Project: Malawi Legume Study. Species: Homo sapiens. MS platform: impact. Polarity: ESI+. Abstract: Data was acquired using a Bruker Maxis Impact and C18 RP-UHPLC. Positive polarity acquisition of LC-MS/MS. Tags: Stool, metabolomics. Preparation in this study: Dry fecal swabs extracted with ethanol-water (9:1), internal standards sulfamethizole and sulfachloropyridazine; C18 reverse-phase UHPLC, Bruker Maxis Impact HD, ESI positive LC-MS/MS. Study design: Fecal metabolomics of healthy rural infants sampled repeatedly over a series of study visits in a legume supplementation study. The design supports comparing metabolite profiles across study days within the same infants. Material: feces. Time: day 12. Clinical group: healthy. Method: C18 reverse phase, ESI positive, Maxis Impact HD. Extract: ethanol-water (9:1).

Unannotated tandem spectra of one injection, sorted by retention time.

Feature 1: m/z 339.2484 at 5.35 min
Ion m/z | RA
81.072 | 4
96.079 | 2
99.987 | 2
107.048 | 2
133.108 | 2
139.031 | 2
149.068 | 2
150.136 | 2
152.002 | 2
175.147 | 2
185.107 | 2
197.989 | 4
228.973 | 2
238.001 | 2
239.993 | 3
249.087 | 3
270.151 | 3
275.134 | 2
278.102 | 2
297.868 | 4
303.126 | 3
319.092 | 3
320.148 | 2
321.146 | 3
321.248 | 2
330.149 | 2
331.981 | 2
337.008 | 2
337.105 | 37
337.239 | 4
339.251 | 100

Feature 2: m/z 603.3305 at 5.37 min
Ion m/z | RA
122.060 | 6
140.068 | 7
150.938 | 4
152.072 | 9
170.080 | 6
188.096 | 25
206.102 | 8
220.039 | 12
225.225 | 4
294.071 | 6
299.260 | 100
300.260 | 16
341.303 | 13
440.276 | 8
441.283 | 4
500.284 | 10
501.268 | 5
518.291 | 34
519.291 | 13
548.303 | 13
566.307 | 27
567.310 | 7
576.023 | 5
584.319 | 13
585.321 | 7
603.335 | 25

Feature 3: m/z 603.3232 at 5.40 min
Ion m/z | RA
122.059 | 14
123.063 | 5
140.070 | 21
152.071 | 21
170.081 | 10
188.091 | 39
206.103 | 16
220.037 | 14
265.899 | 5
294.068 | 11
299.259 | 100
300.261 | 20
326.369 | 6
341.314 | 16
342.316 | 8
379.228 | 8
417.167 | 6
438.040 | 6
500.276 | 11
518.224 | 5
518.283 | 30
519.287 | 11
520.288 | 8
548.304 | 10
549.303 | 8
550.835 | 6
566.309 | 28
567.310 | 9
568.300 | 5
581.322 | 6
583.322 | 6
584.324 | 16
585.323 | 8
586.329 | 7
601.263 | 10
603.332 | 15

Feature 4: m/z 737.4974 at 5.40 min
Ion m/z | RA
134.067 | 6
234.122 | 6
240.013 | 6
313.272 | 8
324.927 | 6
363.694 | 7
365.308 | 6
377.107 | 8
389.872 | 6
413.099 | 5
419.101 | 8
436.960 | 7
441.286 | 8
444.786 | 5
447.289 | 8
448.704 | 6
457.148 | 8
457.350 | 9
468.670 | 6
481.326 | 6
500.692 | 7
531.361 | 6
558.245 | 9
558.351 | 6
570.296 | 6
580.623 | 10
600.372 | 5
632.651 | 6
677.980 | 6
678.676 | 6
690.818 | 10
694.229 | 6
706.957 | 8
733.097 | 7
734.276 | 6
737.498 | 100

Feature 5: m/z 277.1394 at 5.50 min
Ion m/z | RA
81.032 | 6
83.082 | 7
86.095 | 9
91.053 | 6
93.071 | 6
97.027 | 20
99.047 | 6
117.088 | 5
120.025 | 7
131.000 | 28
149.011 | 15
154.938 | 6
156.036 | 49
162.990 | 9
165.059 | 15
167.016 | 7
172.952 | 15
177.003 | 9
184.089 | 10
192.956 | 8
195.142 | 8
204.022 | 7
221.044 | 6
221.118 | 11
229.067 | 6
231.062 | 7
242.859 | 12
246.989 | 6
255.155 | 8
259.099 | 8
259.161 | 6
263.957 | 12
264.772 | 9
268.137 | 6
275.162 | 8
277.139 | 100

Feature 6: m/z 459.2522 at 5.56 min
Ion m/z | RA
97.028 | 7
104.071 | 8
109.104 | 11
123.114 | 7
136.930 | 12
149.057 | 8
154.942 | 29
176.026 | 8
176.998 | 9
190.965 | 11
195.003 | 25
218.996 | 7
234.910 | 8
261.756 | 9
270.930 | 9
297.111 | 8
299.260 | 76
308.945 | 11
339.191 | 9
339.251 | 10
361.192 | 8
401.207 | 34
419.164 | 9
419.215 | 100
420.215 | 10
425.313 | 8
426.279 | 8
426.317 | 9
428.726 | 19
430.779 | 8
432.201 | 8
435.179 | 18
437.731 | 29
438.236 | 14
438.738 | 8
453.198 | 45

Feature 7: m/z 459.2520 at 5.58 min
Ion m/z | RA
109.105 | 7
136.910 | 10
136.931 | 19
140.044 | 12
154.940 | 15
161.970 | 7
172.952 | 10
190.968 | 12
191.145 | 8
194.999 | 9
215.997 | 15
228.983 | 10
290.937 | 12
299.262 | 48
300.225 | 7
302.189 | 8
308.942 | 29
318.302 | 10
365.992 | 8
413.009 | 9
418.248 | 8
419.223 | 100
420.212 | 10
421.303 | 8
428.714 | 15
435.187 | 25
438.233 | 23
442.338 | 7
444.310 | 7
452.225 | 8
453.115 | 10
453.192 | 12
455.195 | 8
457.190 | 7
457.272 | 10
459.253 | 12

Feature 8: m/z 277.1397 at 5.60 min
Ion m/z | RA
81.071 | 11
95.044 | 19
95.083 | 15
107.084 | 7
109.100 | 7
125.094 | 9
127.111 | 10
134.996 | 7
135.117 | 7
136.930 | 16
151.023 | 6
163.146 | 7
167.021 | 7
171.119 | 11
172.025 | 11
172.088 | 5
173.009 | 6
183.140 | 6
201.000 | 7
219.006 | 7
227.134 | 11
228.862 | 8
228.980 | 5
229.995 | 8
231.214 | 8
255.004 | 9
262.072 | 11
275.278 | 14
277.138 | 100

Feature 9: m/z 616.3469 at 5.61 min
Ion m/z | RA
122.060 | 16
140.070 | 20
152.071 | 14
188.091 | 63
212.916 | 30
225.935 | 17
229.919 | 14
243.945 | 28
245.935 | 56
246.924 | 24
247.933 | 41
250.913 | 16
254.927 | 27
267.939 | 18
269.937 | 37
274.935 | 16
285.958 | 16
289.943 | 29
304.075 | 21
311.947 | 16
313.274 | 100
314.277 | 22
331.955 | 17
351.956 | 18
353.958 | 16
393.972 | 25
413.976 | 21
475.997 | 18
532.312 | 20
533.317 | 15
540.007 | 46
580.317 | 30
581.334 | 20
598.340 | 42
614.425 | 14
616.340 | 78

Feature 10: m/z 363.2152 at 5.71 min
Ion m/z | RA
123.091 | 7
126.026 | 10
139.040 | 17
147.108 | 9
165.056 | 11
165.091 | 8
191.075 | 7
192.891 | 6
213.036 | 8
231.152 | 10
244.921 | 8
253.178 | 11
255.054 | 6
272.962 | 7
274.160 | 6
312.898 | 6
313.216 | 8
314.212 | 11
315.082 | 7
338.915 | 7
340.236 | 6
343.313 | 8
354.707 | 7
361.233 | 9
361.327 | 7
363.214 | 100

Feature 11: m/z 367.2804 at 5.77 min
Ion m/z | RA
88.029 | 4
123.091 | 7
123.114 | 5
129.957 | 6
137.130 | 8
171.039 | 5
172.955 | 3
190.782 | 5
194.192 | 4
196.973 | 4
205.187 | 4
208.049 | 4
228.069 | 4
235.136 | 6
254.942 | 4
254.978 | 3
270.921 | 7
273.184 | 5
275.245 | 5
280.946 | 4
294.896 | 5
297.096 | 3
298.771 | 5
302.204 | 6
305.934 | 4
312.039 | 4
314.841 | 8
327.156 | 4
333.263 | 4
334.852 | 3
347.175 | 7
349.184 | 3
362.004 | 6
365.278 | 5
365.335 | 6
367.278 | 100

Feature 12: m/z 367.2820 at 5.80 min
Ion m/z | RA
81.067 | 3
97.101 | 4
109.078 | 4
110.107 | 4
135.117 | 4
139.075 | 5
152.159 | 5
154.943 | 5
156.107 | 3
159.121 | 5
177.168 | 6
181.091 | 4
194.885 | 3
217.200 | 4
225.048 | 6
239.874 | 3
241.155 | 4
247.229 | 4
271.121 | 4
298.983 | 4
303.184 | 3
318.853 | 5
325.196 | 4
334.982 | 4
339.217 | 5
345.957 | 4
347.179 | 5
348.376 | 4
349.278 | 6
349.323 | 6
359.155 | 4
359.252 | 3
365.132 | 8
365.264 | 3
365.310 | 8
367.279 | 100

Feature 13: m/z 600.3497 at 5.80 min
Ion m/z | RA
122.062 | 19
124.074 | 13
128.069 | 8
135.110 | 11
141.070 | 10
143.016 | 10
188.093 | 49
206.087 | 10
215.989 | 9
220.042 | 21
266.289 | 11
289.152 | 10
308.931 | 10
313.270 | 11
341.304 | 63
434.203 | 10
438.311 | 15
465.023 | 10
474.202 | 10
488.261 | 11
499.292 | 12
516.256 | 14
516.310 | 100
517.315 | 15
546.322 | 16
547.336 | 13
564.331 | 41
565.332 | 10
567.396 | 9
568.259 | 9
582.348 | 36
583.327 | 24
584.369 | 10
589.038 | 10
595.313 | 11
600.350 | 56

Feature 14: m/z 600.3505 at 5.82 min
Ion m/z | RA
83.083 | 8
87.046 | 9
122.058 | 27
140.071 | 15
152.071 | 11
153.081 | 8
170.083 | 9
172.943 | 9
188.091 | 66
189.096 | 15
206.103 | 12
207.107 | 8
217.956 | 9
220.033 | 13
228.051 | 9
337.276 | 16
341.303 | 42
425.016 | 15
438.299 | 13
466.300 | 10
498.255 | 8
498.303 | 10
516.309 | 100
517.314 | 31
539.269 | 16
546.328 | 36
557.272 | 9
564.287 | 11
564.335 | 20
565.339 | 29
582.327 | 15
583.323 | 9
583.403 | 10
584.335 | 11
598.323 | 11
600.353 | 67

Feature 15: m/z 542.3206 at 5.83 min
Ion m/z | RA
86.094 | 14
88.038 | 7
104.108 | 17
118.083 | 7
118.918 | 12
130.088 | 22
136.931 | 7
139.037 | 8
153.050 | 7
154.945 | 14
184.073 | 12
192.893 | 9
201.976 | 7
210.968 | 15
219.015 | 13
290.949 | 7
304.184 | 8
337.273 | 7
403.143 | 8
419.159 | 7
424.074 | 9
450.260 | 7
467.213 | 7
482.574 | 7
483.244 | 44
484.250 | 18
488.780 | 7
493.233 | 8
502.333 | 7
509.290 | 7
527.264 | 7
534.218 | 7
536.097 | 8
539.307 | 15
540.333 | 32
542.325 | 100

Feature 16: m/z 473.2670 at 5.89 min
Ion m/z | RA
120.970 | 5
136.930 | 19
139.040 | 17
145.999 | 6
154.942 | 16
174.033 | 5
176.993 | 7
190.960 | 7
192.954 | 6
195.002 | 13
228.980 | 10
232.000 | 4
234.904 | 4
246.992 | 14
252.922 | 6
290.943 | 7
308.943 | 16
313.275 | 37
314.282 | 13
346.957 | 7
353.261 | 9
364.965 | 8
411.179 | 5
415.225 | 13
433.233 | 100
434.238 | 11
442.736 | 12
443.252 | 7
449.200 | 24
450.204 | 11
451.198 | 4
451.739 | 13
452.243 | 7
454.301 | 6
467.208 | 5
473.261 | 18

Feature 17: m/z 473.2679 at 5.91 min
Ion m/z | RA
120.963 | 5
136.929 | 13
139.037 | 11
154.941 | 13
172.954 | 7
194.998 | 12
228.978 | 12
238.195 | 4
270.931 | 5
308.944 | 17
313.274 | 50
314.278 | 5
349.270 | 5
353.276 | 4
354.272 | 7
364.968 | 6
393.173 | 4
415.218 | 21
429.235 | 6
433.177 | 5
433.234 | 100
434.232 | 15
442.740 | 8
443.242 | 6
449.192 | 21
450.207 | 4
451.752 | 7
467.212 | 20
473.267 | 9

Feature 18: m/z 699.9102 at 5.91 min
Ion m/z | RA
154.946 | 8
156.053 | 7
184.075 | 37
192.959 | 19
210.969 | 11
234.916 | 8
252.913 | 7
282.284 | 16
284.297 | 8
290.932 | 9
297.010 | 6
303.080 | 8
305.017 | 6
308.297 | 8
313.221 | 6
313.271 | 54
345.338 | 6
364.967 | 7
413.918 | 6
434.280 | 6
436.238 | 9
436.281 | 9
437.231 | 6
449.192 | 12
452.192 | 7
453.409 | 7
454.293 | 100
455.290 | 23
467.211 | 21
529.164 | 11
535.248 | 9
554.165 | 7
566.232 | 7
585.212 | 9
616.800 | 8
644.005 | 7

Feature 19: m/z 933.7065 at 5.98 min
Ion m/z | RA
261.102 | 7
319.194 | 5
337.205 | 42
338.207 | 8
343.221 | 5
355.216 | 91
356.221 | 20
373.228 | 10
476.271 | 5
635.457 | 100
636.463 | 40
637.461 | 8

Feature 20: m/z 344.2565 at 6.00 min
Ion m/z | RA
81.033 | 3
97.101 | 3
123.120 | 6
127.037 | 7
138.934 | 5
139.038 | 6
145.104 | 3
158.188 | 5
161.133 | 4
164.077 | 6
184.075 | 12
184.900 | 5
187.013 | 6
197.980 | 4
201.052 | 6
205.024 | 7
217.920 | 7
219.184 | 5
227.116 | 8
228.262 | 9
241.013 | 5
245.230 | 7
246.984 | 5
253.934 | 4
273.998 | 3
284.290 | 9
286.154 | 5
286.985 | 3
299.248 | 3
300.915 | 6
315.132 | 6
320.054 | 6
327.293 | 5
341.069 | 5
342.253 | 6
344.256 | 100

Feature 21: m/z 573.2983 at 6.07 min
Ion m/z | RA
81.072 | 6
126.140 | 5
155.008 | 8
185.103 | 4
210.960 | 4
261.033 | 4
313.275 | 100
314.279 | 25
335.074 | 11
360.203 | 4
399.153 | 5
454.718 | 4
458.012 | 4
475.210 | 6
497.565 | 4
530.281 | 5
555.293 | 8
556.307 | 6

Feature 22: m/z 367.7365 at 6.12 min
Ion m/z | RA
104.110 | 10
109.074 | 13
130.159 | 10
136.931 | 16
139.027 | 10
145.129 | 13
162.947 | 15
166.064 | 12
167.048 | 13
180.955 | 11
184.077 | 50
192.957 | 14
210.970 | 21
229.917 | 11
239.126 | 10
254.998 | 13
257.121 | 13
257.148 | 48
265.129 | 11
268.298 | 10
275.155 | 100
276.161 | 12
276.877 | 22
277.152 | 76
277.264 | 10
280.249 | 10
283.268 | 10
293.165 | 26
296.063 | 12
298.164 | 11
303.142 | 32
316.181 | 14
331.217 | 22
338.302 | 10
349.334 | 13

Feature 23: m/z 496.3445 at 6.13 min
Ion m/z | RA
86.097 | 2
104.108 | 20
125.001 | 5
184.075 | 54
185.078 | 4
478.334 | 4
496.344 | 100

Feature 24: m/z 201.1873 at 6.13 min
Ion m/z | RA
81.070 | 5
89.059 | 41
95.088 | 9
97.063 | 6
97.988 | 10
103.076 | 26
117.089 | 20
125.102 | 5
131.105 | 7
133.989 | 5
139.119 | 11
153.131 | 5
159.946 | 4
165.098 | 7
168.105 | 5
181.159 | 6
183.179 | 5
186.148 | 7
188.116 | 8
201.188 | 100

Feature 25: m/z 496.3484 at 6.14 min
Ion m/z | RA
86.098 | 2
104.108 | 22
125.002 | 5
184.077 | 54
185.080 | 3
478.336 | 4
496.348 | 100

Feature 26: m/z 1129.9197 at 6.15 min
Ion m/z | RA
163.150 | 4
195.141 | 6
223.173 | 4
249.190 | 5
323.280 | 4
341.290 | 12
359.301 | 100
360.304 | 23
735.604 | 5
753.616 | 27
754.618 | 12

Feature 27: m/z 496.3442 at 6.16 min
Ion m/z | RA
104.107 | 22
125.001 | 5
184.075 | 53
185.078 | 3
313.277 | 2
478.334 | 4
496.344 | 100

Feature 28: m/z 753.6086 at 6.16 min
Ion m/z | RA
135.117 | 5
149.133 | 6
163.149 | 6
195.140 | 5
209.156 | 5
263.206 | 4
341.289 | 11
359.298 | 100
360.301 | 32
361.306 | 6

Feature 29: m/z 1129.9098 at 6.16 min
Ion m/z | RA
163.145 | 4
195.139 | 8
209.155 | 5
223.169 | 7
249.189 | 11
259.208 | 5
277.219 | 6
341.290 | 12
359.299 | 100
360.302 | 35
361.302 | 6
496.347 | 7
735.593 | 9
736.595 | 6
753.604 | 32
754.616 | 23
755.622 | 8

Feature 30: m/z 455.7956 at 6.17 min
Ion m/z | RA
140.070 | 5
216.064 | 7
282.281 | 12
313.274 | 100
314.277 | 24
393.243 | 6
436.282 | 15
454.292 | 37

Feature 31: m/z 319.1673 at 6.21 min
Ion m/z | RA
127.089 | 13
166.051 | 15
180.967 | 12
184.079 | 11
211.205 | 10
213.109 | 10
216.176 | 9
224.097 | 9
263.001 | 10
275.231 | 10
276.109 | 12
285.253 | 9
286.134 | 11
289.102 | 18
296.183 | 13
297.007 | 14
298.316 | 9
300.295 | 18
303.257 | 19
306.125 | 12
310.163 | 16
319.167 | 100

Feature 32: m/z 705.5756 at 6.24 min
Ion m/z | RA
184.073 | 60
185.074 | 5
364.284 | 100
365.282 | 19
367.269 | 4
703.568 | 5

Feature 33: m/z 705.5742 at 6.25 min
Ion m/z | RA
184.073 | 68
186.079 | 4
363.262 | 6
364.283 | 100
365.281 | 20
644.009 | 6
703.577 | 15

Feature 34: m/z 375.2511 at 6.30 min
Ion m/z | RA
99.987 | 3
132.023 | 3
136.933 | 3
139.034 | 15
149.014 | 3
159.080 | 3
172.122 | 4
185.155 | 2
187.056 | 2
201.164 | 4
203.067 | 2
271.279 | 2
317.183 | 2
322.027 | 2
322.716 | 3
330.294 | 3
335.192 | 2
340.288 | 2
357.278 | 8
361.231 | 4
362.358 | 2
371.327 | 2
373.195 | 3
373.277 | 3
375.252 | 100

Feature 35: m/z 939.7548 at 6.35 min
Ion m/z | RA
321.211 | 11
339.222 | 39
340.226 | 7
345.239 | 6
357.233 | 44
358.236 | 9
375.243 | 15
639.488 | 100
640.491 | 40
641.493 | 8

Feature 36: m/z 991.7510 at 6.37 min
Ion m/z | RA
321.209 | 9
339.221 | 52
340.226 | 13
357.231 | 63
358.242 | 9
359.236 | 7
375.240 | 27
376.244 | 5
522.354 | 7
523.362 | 5
639.487 | 100
640.489 | 36
641.497 | 15
642.486 | 4
691.367 | 5
691.482 | 27
692.483 | 16

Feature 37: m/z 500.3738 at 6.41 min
Ion m/z | RA
87.098 | 7
104.099 | 6
125.001 | 6
131.975 | 5
139.039 | 100
141.043 | 6
153.132 | 6
167.963 | 8
184.073 | 47
186.077 | 6
187.116 | 6
206.091 | 6
216.058 | 5
235.005 | 5
237.214 | 6
281.147 | 8
313.292 | 9
314.288 | 9
355.281 | 6
377.310 | 38
378.311 | 9
379.324 | 9
418.272 | 7
421.764 | 5
437.203 | 10
443.249 | 13
444.331 | 8
447.155 | 8
459.052 | 7
463.387 | 8
469.207 | 6
479.349 | 14
497.342 | 25
497.810 | 6
498.340 | 21
498.374 | 10

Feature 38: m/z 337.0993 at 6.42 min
Ion m/z | RA
121.079 | 6
151.092 | 8
154.943 | 5
163.154 | 6
167.021 | 6
177.981 | 4
203.083 | 4
208.042 | 4
223.179 | 5
249.235 | 4
250.861 | 5
251.091 | 4
271.957 | 4
289.094 | 5
290.885 | 4
291.092 | 5
291.281 | 4
319.313 | 8
320.310 | 5
321.317 | 7
337.103 | 100

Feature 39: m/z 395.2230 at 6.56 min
Ion m/z | RA
105.068 | 54
107.048 | 32
119.085 | 100
125.063 | 38
129.070 | 49
131.086 | 41
133.101 | 41
142.078 | 35
143.083 | 62
145.102 | 94
146.109 | 36
157.101 | 90
158.110 | 62
159.079 | 81
159.117 | 44
161.093 | 45
171.121 | 35
173.095 | 79
181.099 | 58
185.096 | 43
191.105 | 31
195.117 | 68
203.105 | 33
210.138 | 47
211.147 | 70
221.130 | 39
223.151 | 36
237.131 | 46
238.132 | 32
264.150 | 36
296.177 | 58
317.192 | 37
335.205 | 46
345.175 | 41
363.191 | 51
395.225 | 99

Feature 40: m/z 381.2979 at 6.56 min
Ion m/z | RA
80.950 | 5
82.941 | 6
102.057 | 4
113.092 | 5
123.060 | 4
125.080 | 8
141.127 | 6
149.020 | 4
151.115 | 4
152.070 | 5
163.110 | 5
169.100 | 3
176.076 | 4
199.108 | 5
215.175 | 5
233.181 | 4
234.125 | 4
261.116 | 4
274.758 | 6
279.283 | 7
287.241 | 6
288.237 | 4
294.297 | 4
299.109 | 3
301.209 | 4
310.961 | 4
312.192 | 3
332.944 | 7
339.216 | 3
340.218 | 4
343.221 | 13
355.220 | 3
357.155 | 5
371.765 | 6
379.332 | 6
381.299 | 100
